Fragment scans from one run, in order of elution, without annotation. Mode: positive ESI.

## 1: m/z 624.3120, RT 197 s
[
622.0291 ... 100
558.0163 ... 4
540.0065 ... 10
477.9898 ... 4
]

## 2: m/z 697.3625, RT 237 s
[
697.3629 ... 100
697.2755 ... 4
]

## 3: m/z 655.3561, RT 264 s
[
655.3512 ... 100
653.3470 ... 5
652.8416 ... 13
652.3424 ... 17
305.1520 ... 5
243.1216 ... 6
133.0859 ... 7
]

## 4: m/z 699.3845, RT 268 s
[
699.3754 ... 100
697.8596 ... 5
697.3771 ... 7
696.8679 ... 17
696.3698 ... 23
644.0181 ... 5
525.3055 ... 5
481.2658 ... 7
437.2387 ... 5
305.1587 ... 7
177.1108 ... 6
133.0838 ... 8
89.0611 ... 6
]

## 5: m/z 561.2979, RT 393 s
[
561.2962 ... 6
542.3221 ... 2
524.3132 ... 7
506.2332 ... 22
505.2315 ... 100
478.1788 ... 2
477.1638 ... 3
381.2350 ... 3
359.2571 ... 5
341.1808 ... 7
184.0726 ... 6
146.9825 ... 22
139.0153 ... 6
129.0563 ... 2
117.0691 ... 2
105.1097 ... 2
104.1081 ... 34
104.0852 ... 3
86.0966 ... 4
]

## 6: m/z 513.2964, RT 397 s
[
458.2321 ... 18
457.2301 ... 100
454.2032 ... 6
373.2734 ... 9
311.2571 ... 13
184.0753 ... 10
146.9825 ... 15
104.1053 ... 23
86.0933 ... 5
]

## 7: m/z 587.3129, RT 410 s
[
587.3142 ... 10
558.2745 ... 3
557.7813 ... 3
551.3322 ... 5
550.3322 ... 8
550.2572 ... 2
533.2533 ... 2
532.2515 ... 18
531.2482 ... 100
521.1983 ... 2
504.1940 ... 3
503.1877 ... 8
487.2185 ... 3
407.2535 ... 2
395.1814 ... 2
385.2745 ... 10
368.1997 ... 3
367.1959 ... 12
304.1474 ... 3
240.1005 ... 4
184.0730 ... 8
146.9817 ... 12
104.1074 ... 40
86.0980 ... 5
]

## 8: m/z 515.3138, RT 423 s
[
515.3114 ... 7
460.2506 ... 21
459.2482 ... 100
314.2798 ... 4
313.2746 ... 25
198.9687 ... 4
184.0755 ... 4
146.9821 ... 19
139.0157 ... 6
104.1080 ... 30
86.0972 ... 6
]

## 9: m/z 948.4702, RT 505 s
[
797.2590 ... 5
635.2077 ... 4
595.1805 ... 10
594.1788 ... 33
528.4775 ... 9
433.1361 ... 7
432.1281 ... 38
414.1142 ... 10
367.1594 ... 4
350.1449 ... 6
288.0851 ... 5
270.0778 ... 28
268.0594 ... 5
252.0635 ... 38
219.1073 ... 5
218.1024 ... 80
204.0859 ... 16
187.0802 ... 9
186.0762 ... 100
186.0224 ... 6
168.0649 ... 28
144.0645 ... 31
139.0569 ... 7
138.0554 ... 26
126.0558 ... 11
]

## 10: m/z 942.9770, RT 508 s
[
635.2070 ... 4
595.1830 ... 9
594.1806 ... 28
540.1927 ... 5
517.4824 ... 5
516.4753 ... 11
473.1523 ... 5
433.1281 ... 8
432.1268 ... 59
414.1155 ... 9
396.1073 ... 5
378.0971 ... 4
352.3214 ... 3
288.0858 ... 8
270.0734 ... 25
260.2368 ... 10
253.0636 ... 5
252.0636 ... 49
219.1065 ... 8
218.1023 ... 77
204.0866 ... 21
187.0818 ... 11
186.0761 ... 100
168.0651 ... 19
144.0651 ... 35
138.0542 ... 33
126.0545 ... 14
126.0324 ... 4
]

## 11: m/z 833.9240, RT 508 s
[
652.5356 ... 3
651.5308 ... 10
649.5203 ... 4
185.0773 ... 5
184.0734 ... 100
]

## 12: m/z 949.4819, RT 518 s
[
797.2517 ... 7
595.1856 ... 7
594.1787 ... 34
530.4932 ... 13
473.1472 ... 6
448.1210 ... 8
433.1290 ... 12
432.1263 ... 58
414.1140 ... 8
396.1093 ... 5
288.0851 ... 10
274.2531 ... 5
271.0774 ... 4
270.0727 ... 22
260.2355 ... 5
253.0636 ... 4
252.0630 ... 43
219.1043 ... 6
218.1027 ... 95
204.0862 ... 24
187.0781 ... 7
186.0766 ... 100
184.0778 ... 4
168.0650 ... 12
144.0647 ... 42
138.0556 ... 30
126.0545 ... 20
126.0311 ... 4
]

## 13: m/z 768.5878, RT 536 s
[
768.5905 ... 11
710.5160 ... 6
709.5137 ... 14
707.4950 ... 2
626.5196 ... 3
625.5194 ... 7
585.5208 ... 2
563.5403 ... 4
185.0774 ... 4
184.0731 ... 100
146.9817 ... 6
]

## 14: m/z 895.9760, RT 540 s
[
876.5646 ... 6
692.5441 ... 6
540.1880 ... 7
531.4998 ... 12
530.4928 ... 29
512.4874 ... 6
366.3357 ... 6
366.1399 ... 9
350.1415 ... 5
278.2475 ... 4
271.2845 ... 4
261.2411 ... 10
260.2371 ... 28
258.2244 ... 6
250.2558 ... 9
243.2118 ... 8
219.1062 ... 9
218.1028 ... 59
205.0911 ... 7
204.0863 ... 57
188.0776 ... 4
187.0779 ... 7
186.0766 ... 100
184.0711 ... 31
168.0641 ... 27
144.0653 ... 28
138.0562 ... 26
126.0560 ... 28
]

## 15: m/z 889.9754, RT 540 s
[
842.5995 ... 4
681.5494 ... 3
680.5427 ... 5
540.1912 ... 7
520.5027 ... 3
519.4965 ... 19
518.4930 ... 51
502.4988 ... 4
501.4866 ... 5
500.4828 ... 13
366.1388 ... 10
350.1455 ... 4
280.2631 ... 11
263.2555 ... 15
262.2529 ... 69
250.2541 ... 4
219.1056 ... 9
218.1021 ... 72
205.0895 ... 9
204.0867 ... 72
187.0780 ... 8
186.0763 ... 100
184.0727 ... 6
168.0650 ... 21
144.0651 ... 32
139.0592 ... 3
138.0546 ... 35
126.0549 ... 29
]

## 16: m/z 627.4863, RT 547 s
[
625.0275 ... 4
624.0305 ... 20
609.4719 ... 5
542.0074 ... 4
504.4682 ... 8
503.4653 ... 34
502.4604 ... 100
486.4582 ... 4
485.4523 ... 19
484.4503 ... 56
307.2848 ... 6
306.2797 ... 27
274.2523 ... 27
258.2298 ... 4
257.2266 ... 12
252.0625 ... 5
228.2319 ... 6
186.0779 ... 4
179.1805 ... 13
173.1338 ... 5
144.0643 ... 5
138.0548 ... 5
131.0857 ... 4
126.0314 ... 5
123.1160 ... 6
109.1021 ... 7
95.0866 ... 6
81.0706 ... 10
]

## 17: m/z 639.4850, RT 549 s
[
516.4692 ... 9
515.4655 ... 42
514.4611 ... 100
498.4655 ... 7
497.4583 ... 24
496.4509 ... 66
496.3437 ... 4
432.1238 ... 4
334.3110 ... 16
332.2932 ... 6
259.2339 ... 7
258.2233 ... 26
252.0644 ... 9
236.2388 ... 4
204.0836 ... 5
186.0764 ... 14
168.0668 ... 8
163.1483 ... 12
144.0641 ... 10
138.0545 ... 23
138.0297 ... 4
131.0849 ... 5
126.0309 ... 4
121.1020 ... 5
107.0848 ... 7
95.0864 ... 4
93.0693 ... 9
]

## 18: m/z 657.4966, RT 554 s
[
639.4802 ... 2
534.4867 ... 12
533.4774 ... 37
532.4734 ... 100
516.4727 ... 4
515.4655 ... 17
514.4629 ... 39
497.4548 ... 2
496.4522 ... 6
337.2875 ... 6
336.2913 ... 24
275.2570 ... 7
274.2529 ... 18
258.2304 ... 5
257.2272 ... 25
243.2106 ... 2
179.1786 ... 8
173.1283 ... 3
159.1190 ... 3
145.0994 ... 4
138.0336 ... 2
131.0865 ... 3
126.0311 ... 4
123.1167 ... 4
109.1007 ... 4
95.0865 ... 7
81.0706 ... 4
]

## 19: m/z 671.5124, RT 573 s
[
653.5008 ... 2
548.4934 ... 7
547.4916 ... 39
546.4882 ... 100
530.4840 ... 3
529.4822 ... 15
528.4779 ... 40
510.4667 ... 3
351.3087 ... 5
350.3052 ... 21
275.2556 ... 3
274.2529 ... 16
272.2576 ... 2
258.2299 ... 5
257.2262 ... 22
179.1792 ... 8
159.1168 ... 2
145.1008 ... 3
131.0858 ... 2
126.0315 ... 4
123.1172 ... 3
109.1012 ... 3
95.0861 ... 4
81.0707 ... 5
]

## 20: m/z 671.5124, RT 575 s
[
653.5011 ... 3
548.4952 ... 6
547.4915 ... 40
546.4885 ... 100
530.4846 ... 3
529.4812 ... 15
528.4780 ... 40
510.4679 ... 4
351.3087 ... 6
350.3058 ... 24
275.2552 ... 4
274.2528 ... 18
272.2585 ... 2
258.2298 ... 5
257.2262 ... 24
179.1795 ... 10
173.1331 ... 3
159.1172 ... 3
145.1010 ... 3
131.0856 ... 3
126.0317 ... 4
123.1169 ... 4
109.1014 ... 4
95.0860 ... 5
81.0709 ... 6
]

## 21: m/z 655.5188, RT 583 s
[
534.4844 ... 4
532.5024 ... 5
531.4948 ... 37
530.4937 ... 100
528.4776 ... 6
516.4810 ... 6
514.4904 ... 4
513.4864 ... 21
512.4810 ... 55
334.3117 ... 7
320.2986 ... 10
289.2726 ... 3
288.2681 ... 17
274.2496 ... 7
271.2405 ... 5
262.2528 ... 3
260.2398 ... 3
242.2526 ... 4
193.1950 ... 14
179.1781 ... 4
162.1277 ... 4
159.1164 ... 4
145.1026 ... 3
131.0834 ... 5
123.1178 ... 5
109.1023 ... 9
95.0857 ... 13
81.0705 ... 4
]

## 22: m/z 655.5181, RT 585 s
[
637.5043 ... 3
534.4864 ... 2
532.4963 ... 8
531.4976 ... 42
530.4934 ... 100
530.4191 ... 3
528.4751 ... 3
514.4900 ... 4
513.4850 ... 23
512.4813 ... 54
335.3128 ... 6
334.3087 ... 14
320.2935 ... 4
288.2639 ... 7
275.2578 ... 2
274.2532 ... 15
262.2473 ... 4
258.2294 ... 4
257.2269 ... 7
256.2609 ... 2
193.1939 ... 4
179.1808 ... 7
145.1021 ... 2
136.1129 ... 2
123.1166 ... 3
109.1019 ... 5
95.0845 ... 6
81.0702 ... 2
]

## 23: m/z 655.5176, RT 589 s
[
637.5074 ... 4
532.5004 ... 7
531.4970 ... 39
530.4939 ... 100
514.4891 ... 4
513.4865 ... 22
512.4832 ... 57
335.3143 ... 6
334.3109 ... 26
275.2562 ... 5
274.2532 ... 23
258.2302 ... 3
257.2265 ... 13
256.2635 ... 5
179.1797 ... 10
145.1012 ... 3
131.0858 ... 2
126.0316 ... 3
123.1168 ... 4
109.1014 ... 4
95.0861 ... 6
81.0707 ... 7
]

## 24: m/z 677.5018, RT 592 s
[
677.4996 ... 94
572.4907 ... 8
571.4879 ... 30
570.4863 ... 79
554.4738 ... 4
553.4799 ... 38
552.4742 ... 100
552.3782 ... 3
530.4900 ... 4
513.4824 ... 3
312.2627 ... 3
311.2582 ... 18
282.2831 ... 6
184.0728 ... 13
166.0262 ... 3
148.0128 ... 82
130.0010 ... 16
95.0865 ... 3
]

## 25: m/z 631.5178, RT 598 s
[
614.5010 ... 2
613.5090 ... 5
508.5001 ... 6
507.4966 ... 35
506.4927 ... 100
506.4045 ... 2
490.4895 ... 5
489.4873 ... 28
488.4828 ... 88
294.2785 ... 3
281.2663 ... 3
280.2641 ... 17
251.2540 ... 11
250.2522 ... 56
237.2431 ... 2
236.2398 ... 11
135.1188 ... 2
126.0313 ... 2
121.0992 ... 3
]

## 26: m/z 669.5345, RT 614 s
[
652.5224 ... 2
651.5234 ... 3
546.5137 ... 8
545.5129 ... 42
544.5095 ... 100
528.5063 ... 4
527.5016 ... 23
526.4983 ... 54
386.3439 ... 2
348.3281 ... 2
335.3128 ... 2
334.3103 ... 14
289.2715 ... 5
288.2685 ... 16
280.2633 ... 3
272.2457 ... 2
271.2415 ... 9
256.2652 ... 4
194.1981 ... 3
193.1952 ... 15
145.1018 ... 3
123.1172 ... 2
109.1020 ... 5
95.0861 ... 9
]

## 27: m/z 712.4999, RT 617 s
[
584.4748 ... 2
572.4774 ... 11
571.4724 ... 22
313.2757 ... 5
185.0764 ... 6
184.0732 ... 100
]

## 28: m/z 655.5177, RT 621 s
[
637.5095 ... 3
533.5143 ... 3
532.5065 ... 11
531.4955 ... 41
530.4940 ... 100
514.4970 ... 5
513.4845 ... 19
512.4833 ... 53
335.3150 ... 6
334.3109 ... 22
332.2980 ... 2
280.2660 ... 2
275.2551 ... 5
274.2532 ... 20
260.2355 ... 5
258.2302 ... 4
257.2243 ... 12
256.2640 ... 3
179.1775 ... 9
145.1009 ... 3
126.0326 ... 2
123.1188 ... 2
109.1006 ... 5
95.0883 ... 4
81.0723 ... 4
]

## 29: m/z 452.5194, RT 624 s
[
452.5182 ... 100
187.0374 ... 16
]

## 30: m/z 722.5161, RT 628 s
[
720.5407 ... 100
585.5289 ... 14
583.5034 ... 8
582.4976 ... 22
581.4944 ... 54
438.3017 ... 6
390.2772 ... 10
364.2926 ... 10
364.2611 ... 8
363.2897 ... 63
361.2728 ... 8
354.2851 ... 4
338.2749 ... 5
337.2737 ... 83
335.2611 ... 7
305.2846 ... 4
292.2991 ... 5
279.2673 ... 10
184.0733 ... 70
178.1089 ... 4
135.1176 ... 4
133.1002 ... 4
132.1009 ... 7
113.1341 ... 4
107.0848 ... 4
104.1073 ... 17
95.0863 ... 4
85.1020 ... 4
]

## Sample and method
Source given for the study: food metagenome
Instrument: maXis
Study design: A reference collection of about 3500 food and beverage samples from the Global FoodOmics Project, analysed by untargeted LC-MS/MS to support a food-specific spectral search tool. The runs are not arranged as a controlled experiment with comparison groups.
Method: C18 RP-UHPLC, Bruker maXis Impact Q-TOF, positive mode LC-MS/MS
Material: food and beverage
Extract: ethanol
Study: Global Foodomics dataset 3500
